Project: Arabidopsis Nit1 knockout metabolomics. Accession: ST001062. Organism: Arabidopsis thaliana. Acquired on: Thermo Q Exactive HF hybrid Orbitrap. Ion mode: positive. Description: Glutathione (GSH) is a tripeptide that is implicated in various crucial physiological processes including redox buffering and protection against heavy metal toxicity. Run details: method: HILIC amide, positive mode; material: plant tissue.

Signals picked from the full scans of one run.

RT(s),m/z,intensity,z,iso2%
514,344.091,5.6e6,1,-
514,323.131,4.1e6,-,-
514,130.045,2.9e6,-,-
514,230.187,1.7e6,-,-
514,212.176,1.1e6,-,-
514,216.096,9.1e5,-,-
514,261.108,9.0e5,-,-
514,280.139,1.6e6,-,-
514,146.587,1.4e6,-,-
514,133.061,2.4e6,-,-
515,219.098,7.9e6,-,-
515,199.044,5.3e6,-,-
515,288.142,3.8e6,-,-
515,244.130,3.6e6,-,-
515,256.130,3.1e6,-,-
515,265.103,2.9e6,-,-
515,271.152,2.6e6,-,-
515,532.160,2.0e6,-,-
515,83.060,1.8e6,-,-
515,375.099,1.7e6,-,-
515,346.125,1.7e6,-,-
515,457.112,1.5e6,-,-
515,286.213,1.4e6,-,-
515,100.112,1.3e6,-,-
515,132.048,1.2e6,-,-
515,125.000,1.1e6,-,-
515,172.072,1.0e6,-,-
515,626.267,1.0e6,-,-
515,221.114,9.7e5,-,-
515,149.281,9.7e5,-,-
516,305.135,5.2e6,1,-
516,215.018,3.0e6,-,-
516,142.098,2.3e6,-,-
516,439.132,1.6e6,-,-
516,242.187,9.7e5,-,-
517,309.116,4.5e6,-,-
517,138.596,1.2e6,-,-
517,276.185,1.2e6,-,-
517,131.205,1.6e6,-,-
518,70.029,6.4e6,-,-
518,155.043,6.2e6,-,-
518,98.024,4.5e6,-,-
518,171.017,4.0e6,-,-
518,134.955,2.0e6,-,-
518,131.206,1.9e6,-,-
519,150.076,4.3e6,-,-
519,133.484,1.6e6,-,-
519,132.640,1.6e6,-,-
519,175.119,3.2e6,-,-
519,421.103,3.1e6,-,-
519,157.061,1.5e6,-,-
519,360.140,1.3e6,-,-
519,475.177,1.3e6,-,-
519,289.049,1.2e6,-,-
519,302.135,1.0e6,-,-
519,327.005,1.0e6,-,-
519,365.106,1.0e6,-,-
519,385.129,5.4e6,-,-
519,202.126,1.5e6,-,-
519,144.066,1.2e6,-,-
520,163.071,3.0e6,-,-
520,150.283,9.1e5,-,-
520,145.887,1.1e6,-,-
521,149.058,6.1e6,-,-
521,87.063,2.1e6,-,-
521,85.029,2.0e6,-,-
521,153.092,1.5e6,-,-
521,280.114,1.5e6,-,-
521,147.566,1.4e6,-,-
521,148.558,1.3e6,-,-
521,105.074,1.3e6,-,-
521,124.039,7.7e6,-,-
521,218.114,5.4e6,-,-
521,279.101,3.4e6,-,-
521,180.087,3.3e6,-,-
521,425.203,3.1e6,1,-
521,131.034,3.0e6,-,-
521,352.118,2.9e6,-,-
521,171.077,2.5e6,-,-
521,150.073,1.7e6,-,-
521,156.077,1.4e6,-,-
521,100.076,7.4e6,-,-
521,220.082,6.7e6,-,-
521,228.171,2.2e6,-,-
521,322.144,1.1e6,-,-
521,264.108,1.0e6,-,-
521,323.194,9.8e5,-,-
522,214.166,7.2e6,1,-
522,116.071,6.6e6,1,-
522,198.085,5.3e6,-,-
522,70.065,3.4e6,-,-
522,115.087,3.3e6,-,-
522,114.055,2.9e6,-,-
522,133.097,2.6e6,-,-
522,172.145,2.4e6,-,-
522,130.098,1.8e6,-,-
522,160.074,1.5e6,-,-
522,293.135,1.5e6,-,-
522,158.093,1.3e6,-,-
522,368.734,1.2e6,-,-
